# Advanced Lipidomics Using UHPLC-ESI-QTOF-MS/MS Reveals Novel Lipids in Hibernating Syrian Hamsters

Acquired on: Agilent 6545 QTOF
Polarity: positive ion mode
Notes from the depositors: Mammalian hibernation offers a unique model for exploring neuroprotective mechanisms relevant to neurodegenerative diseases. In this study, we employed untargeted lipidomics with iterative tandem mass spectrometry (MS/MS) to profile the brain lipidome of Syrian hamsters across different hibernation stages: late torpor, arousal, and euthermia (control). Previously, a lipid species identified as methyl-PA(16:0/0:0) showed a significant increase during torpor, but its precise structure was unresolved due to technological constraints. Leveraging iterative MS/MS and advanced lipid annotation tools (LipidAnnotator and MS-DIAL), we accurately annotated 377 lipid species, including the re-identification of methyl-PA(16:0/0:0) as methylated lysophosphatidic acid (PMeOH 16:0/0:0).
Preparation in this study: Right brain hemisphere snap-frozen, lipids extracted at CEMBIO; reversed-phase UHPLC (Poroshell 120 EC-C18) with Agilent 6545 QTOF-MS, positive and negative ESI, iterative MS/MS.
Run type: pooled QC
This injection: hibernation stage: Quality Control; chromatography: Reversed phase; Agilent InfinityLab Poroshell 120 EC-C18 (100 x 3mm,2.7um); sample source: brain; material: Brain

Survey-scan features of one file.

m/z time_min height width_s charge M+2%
948.718 4.42 1.1e3 8 1 -
111.044 4.42 1.1e3 14 - -
129.054 4.42 1.0e3 6 - -
388.342 4.42 9.3e2 14 - -
319.264 4.43 1.1e3 4 - -
463.316 4.43 9.6e2 169 - -
401.341 4.45 8.3e3 5 - -
276.144 4.45 1.6e3 384 - -
497.425 4.45 1.5e3 54 - -
370.387 4.45 1.2e3 61 - -
904.693 4.45 1.0e3 15 1 -
336.289 4.45 8.5e2 5 - -
923.572 4.47 1.9e3 5 2 -
198.185 4.47 1.7e3 247 - -
616.050 4.47 1.7e3 5 3 -
573.411 4.47 1.3e3 4 - -
377.329 4.47 1.2e3 171 - -
814.557 4.47 8.1e2 7 - -
822.527 4.48 1.1e3 18 1 -
838.522 4.48 8.5e2 43 - -
521.431 4.50 1.2e3 4 1 31
860.666 4.50 1.2e3 17 1 -
840.538 4.50 9.0e2 24 1 -
163.968 4.52 1.2e3 81 - -
659.512 4.52 8.6e2 24 - -
169.133 4.52 7.8e2 104 - -
413.266 4.53 1.9e3 29 1 -
764.541 4.53 1.1e3 11 1 32
832.530 4.53 1.0e3 24 1 -
472.410 4.55 1.9e3 6 - -
824.524 4.55 1.4e3 32 - -
816.640 4.55 1.2e3 18 1 -
436.396 4.55 7.7e2 36 - -
672.433 4.57 1.1e3 5 3 -
1064.034 4.57 8.5e2 6 2 -
1086.517 4.57 8.3e2 5 - -
566.427 4.57 7.5e2 22 1 -
165.965 4.57 7.5e2 105 - -
223.116 4.58 3.2e3 173 - -
531.370 4.58 2.4e3 5 - -
748.547 4.58 1.6e3 7 1 -
772.613 4.58 1.2e3 21 1 -
603.451 4.60 4.0e3 5 1 -
567.381 4.60 1.3e3 4 - -
545.399 4.60 1.1e3 4 - -
131.162 4.60 8.8e2 93 - -
415.337 4.60 8.2e2 4 - -
358.368 4.62 1.3e3 42 - -
494.360 4.62 1.2e3 6 - -
198.993 4.63 1.1e3 124 - -
547.366 4.63 1.1e3 7 - -
190.126 4.63 7.7e2 97 - -
327.201 4.65 1.1e3 176 - -
816.538 4.65 1.1e3 14 1 -
728.586 4.65 1.0e3 44 1 -
629.467 4.67 1.5e3 6 - -
571.424 4.67 8.3e2 9 - -
369.428 4.68 7.4e3 55 - -
558.424 4.68 8.3e2 13 - -
491.383 4.70 9.7e2 14 - -
825.524 4.70 7.8e2 24 - -
786.526 4.70 7.7e2 13 1 -
975.667 4.72 2.0e3 4 1 -
684.562 4.72 1.3e3 35 1 -
581.452 4.72 1.3e3 6 - -
582.455 4.72 8.1e2 11 - -
934.639 4.73 2.1e3 5 1 -
790.558 4.73 2.0e3 11 1 -
370.432 4.73 1.1e3 47 - -
798.527 4.73 9.8e2 34 - -
664.457 4.73 8.7e2 219 - -
170.998 4.73 8.0e2 29 - -
774.563 4.77 2.0e3 14 1 -
838.552 4.77 1.4e3 17 1 -
157.140 4.77 7.9e2 126 - -
822.562 4.78 2.7e3 14 1 -
885.547 4.78 1.4e3 4 - -
356.353 4.78 1.1e3 5 - -
640.536 4.80 1.4e3 21 1 -
820.543 4.82 9.5e2 9 1 -
796.514 4.82 7.8e2 35 1 -
440.421 4.83 1.2e3 4 - -
420.319 4.83 1.2e3 41 - -
772.547 4.83 1.1e3 14 1 -
864.574 4.83 7.7e2 25 - -
762.507 4.85 2.0e3 9 1 -
596.509 4.85 1.5e3 17 1 -
382.368 4.85 9.7e2 4 - -
164.924 4.85 9.0e2 8 - -
798.563 4.87 4.0e3 6 1 26
477.368 4.87 3.2e3 45 1 -
814.557 4.87 2.5e3 7 1 -
529.421 4.87 8.2e2 48 - -
834.528 4.88 2.1e3 23 1 -
848.578 4.88 1.8e3 16 1 -
1065.662 4.88 1.0e3 4 - -
710.445 4.88 9.1e2 4 3 -
778.501 4.88 8.9e2 11 1 -
874.521 4.90 7.8e2 19 - -
796.546 4.92 1.1e3 8 1 -
399.349 4.93 1.3e3 54 - -
488.394 4.93 1.3e3 36 - -
940.469 4.93 1.1e3 8 2 -
951.458 4.93 9.0e2 8 2 -
962.451 4.93 8.1e2 9 2 -
776.579 4.95 8.9e3 6 1 -
824.577 4.95 2.5e3 6 1 -
849.506 4.95 2.2e3 4 1 -
788.522 4.95 2.2e3 14 1 -
738.506 4.95 1.5e3 4 1 -
840.572 4.95 1.2e3 10 1 -
831.497 4.95 1.1e3 5 - -
890.507 4.95 7.7e2 6 - -
419.315 4.97 3.7e3 48 - -
818.589 4.97 1.6e3 9 - -
580.433 4.97 1.4e3 6 - -
552.483 4.97 1.4e3 46 1 -
441.297 4.97 8.6e2 39 - -
1086.046 4.98 3.6e3 5 2 -
1108.029 4.98 3.1e3 5 2 -
1097.037 4.98 2.4e3 6 2 -
1119.020 4.98 2.3e3 5 2 -
396.394 4.98 2.3e3 5 - -
1130.011 4.98 2.2e3 5 2 -
1140.999 4.98 1.6e3 7 2 -
104.992 4.98 1.1e3 141 - -
360.324 4.98 8.7e2 4 - -
153.139 5.00 3.2e3 267 - -
521.430 5.00 9.2e2 4 - -
1151.993 5.00 7.8e2 4 2 -
508.457 5.02 1.7e3 35 1 -
606.450 5.02 1.1e3 6 - -
135.044 5.02 8.2e2 57 - -
1087.025 5.03 5.8e3 5 2 -
657.234 5.03 5.4e3 9 1 8
1098.015 5.03 4.8e3 4 2 -
1119.998 5.03 3.2e3 4 2 -
103.131 5.03 2.3e3 173 - -
802.594 5.03 2.2e3 8 1 27
1494.828 5.03 1.5e3 6 1 23
1472.843 5.03 1.1e3 6 1 -
1213.967 5.03 1.1e3 5 2 -
804.516 5.03 1.0e3 44 1 -
333.334 5.03 9.9e2 283 - -
1065.041 5.05 7.6e3 5 2 -
1076.031 5.05 5.0e3 6 2 -
1109.008 5.05 4.3e3 5 2 -
764.522 5.05 2.4e3 6 - -
571.397 5.05 1.4e3 5 - -
1130.990 5.05 1.1e3 5 2 -
638.582 5.05 9.6e2 6 1 -
363.310 5.05 8.9e2 96 - -
520.484 5.08 2.8e3 5 1 -
462.432 5.08 1.0e3 7 - -
409.328 5.10 7.6e3 4 1 -
423.346 5.10 3.6e3 5 - -
425.304 5.10 1.7e3 7 - -
481.400 5.10 1.3e3 5 - -
387.347 5.10 1.0e3 5 - -
464.431 5.12 1.5e3 48 1 -
112.112 5.12 1.2e3 56 - -
385.345 5.12 9.7e2 7 - -
760.551 5.12 9.2e2 7 - -
573.461 5.12 8.4e2 104 - -
234.185 5.13 8.4e2 163 - -
746.512 5.17 1.7e3 10 1 -
213.009 5.17 1.3e3 172 - -
780.517 5.17 1.2e3 18 1 -
492.417 5.17 8.4e2 9 - -
435.345 5.17 8.2e2 8 - -
238.093 5.18 9.4e2 488 - -
164.925 5.20 1.0e3 27 - -
819.593 5.20 9.8e2 15 - -
521.431 5.22 1.5e3 7 1 -
420.404 5.22 1.0e3 43 - -
575.397 5.22 7.7e2 4 - -
239.149 5.23 3.1e3 305 - -
532.483 5.23 2.4e3 6 1 -
445.370 5.25 2.3e3 4 1 -
461.431 5.25 1.0e3 42 - -
558.424 5.25 9.5e2 163 - -
114.110 5.25 9.1e2 123 - -
772.527 5.27 2.6e3 15 1 -
722.510 5.27 2.0e3 25 1 28
812.521 5.27 9.5e2 19 - -
764.522 5.28 2.5e3 14 - -
822.562 5.28 1.1e3 6 1 -
1540.833 5.28 7.6e2 4 - -
802.594 5.30 2.2e3 10 1 -
880.512 5.32 5.7e3 10 1 -
774.563 5.32 3.2e3 12 1 -
924.475 5.32 9.2e2 8 1 -
902.493 5.33 1.7e3 11 1 -
105.029 5.33 1.6e3 155 - -
508.482 5.35 1.7e3 6 - -
840.574 5.35 1.0e3 8 1 -
748.527 5.37 4.3e3 6 1 13
568.457 5.37 2.2e3 5 1 -
520.483 5.37 1.9e3 8 - -
951.491 5.37 1.3e3 5 2 -
